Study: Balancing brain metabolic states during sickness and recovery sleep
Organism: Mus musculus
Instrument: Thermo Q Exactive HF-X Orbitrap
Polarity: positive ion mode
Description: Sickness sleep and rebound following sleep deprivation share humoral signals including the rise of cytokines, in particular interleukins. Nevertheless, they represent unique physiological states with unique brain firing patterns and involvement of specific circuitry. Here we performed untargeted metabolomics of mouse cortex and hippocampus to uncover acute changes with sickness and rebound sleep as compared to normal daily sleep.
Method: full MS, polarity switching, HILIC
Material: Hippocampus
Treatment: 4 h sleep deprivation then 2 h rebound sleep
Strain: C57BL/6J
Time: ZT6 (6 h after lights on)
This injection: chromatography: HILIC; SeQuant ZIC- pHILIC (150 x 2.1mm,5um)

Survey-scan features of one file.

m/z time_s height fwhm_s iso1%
728.447 83 5.4e5 4 -
674.401 83 4.2e5 4 -
118.297 83 3.9e5 4 -
391.284 85 3.6e6 9 -
742.635 85 2.6e6 14 53
420.253 85 1.5e6 10 -
468.344 85 1.1e6 8 -
548.300 85 1.1e6 11 -
597.556 85 8.1e5 8 -
601.311 85 7.8e5 7 -
628.194 85 6.3e5 4 -
255.159 85 6.2e5 7 -
325.139 86 6.4e6 12 -
834.600 86 6.3e6 12 49
532.384 86 6.3e6 12 37
664.462 86 4.6e6 10 -
490.401 86 3.7e6 11 30
399.250 86 3.1e6 11 21
708.488 86 2.8e6 11 46
752.515 86 2.0e6 9 -
209.153 86 1.8e6 14 -
796.541 86 1.2e6 8 -
714.603 86 1.0e6 14 -
634.452 86 9.6e5 8 -
191.143 86 9.3e5 19 -
80.049 86 8.8e5 19 -
699.502 86 8.2e5 17 -
556.441 86 8.1e5 7 -
512.415 86 8.1e5 10 -
741.639 86 7.6e5 4 -
297.242 86 7.4e5 17 -
506.396 86 5.7e5 7 -
576.410 87 6.1e6 11 38
284.302 87 5.7e6 8 -
199.036 87 5.4e6 19 -
620.436 87 5.4e6 12 39
120.089 87 5.3e6 4 -
488.357 87 5.0e6 12 41
381.297 87 2.6e6 22 -
98.984 87 2.5e6 20 -
381.202 87 2.5e6 20 -
854.568 87 2.0e6 9 -
223.063 87 1.5e6 10 -
86.950 87 1.2e6 13 -
396.310 87 1.1e6 25 -
297.082 87 1.0e6 11 -
878.568 87 9.7e5 10 86
678.478 87 8.7e5 6 -
89.618 87 6.1e5 4 -
408.368 87 5.7e5 8 -
90.065 87 4.4e5 7 -
84.508 88 3.8e6 14 -
444.331 88 3.1e6 12 42
84.509 88 2.3e6 13 -
780.553 88 2.2e6 14 49
400.305 88 1.9e6 10 -
734.605 88 1.2e6 16 -
93.070 88 1.1e6 20 -
444.441 88 1.0e6 9 -
204.105 88 9.7e5 6 -
163.148 88 8.5e5 7 -
86.951 88 7.6e5 10 -
87.062 88 7.1e5 9 -
593.442 88 6.5e5 9 -
429.300 88 5.9e5 6 -
340.357 88 5.7e5 22 -
133.065 89 2.6e6 7 -
706.537 89 2.0e6 16 -
379.284 89 1.8e6 13 -
357.299 89 1.7e6 12 -
665.466 89 1.6e6 10 -
103.054 89 1.5e6 17 -
746.568 89 1.4e6 13 -
84.619 89 1.3e6 13 -
190.144 89 1.3e6 14 -
804.553 89 1.2e6 12 -
163.075 89 1.1e6 17 -
121.101 89 1.0e6 23 -
468.389 89 9.6e5 11 -
190.146 89 9.5e5 16 -
123.117 89 8.4e5 29 -
227.200 89 8.1e5 6 -
84.620 89 8.1e5 12 -
125.096 89 7.7e5 28 -
375.310 89 7.3e5 22 -
567.691 89 5.5e5 16 -
458.347 89 5.0e5 7 -
397.200 90 3.6e6 16 33
415.198 90 3.0e6 11 -
338.341 90 2.9e6 26 26
390.321 90 2.7e6 14 -
108.058 90 2.7e6 18 -
846.441 90 2.2e6 11 56
746.605 90 2.1e6 14 44
108.059 90 2.0e6 18 -
570.592 90 1.9e6 16 -
570.282 90 1.7e6 13 -
415.232 90 1.5e6 17 -
153.091 90 1.5e6 22 -
387.193 90 1.3e6 12 -
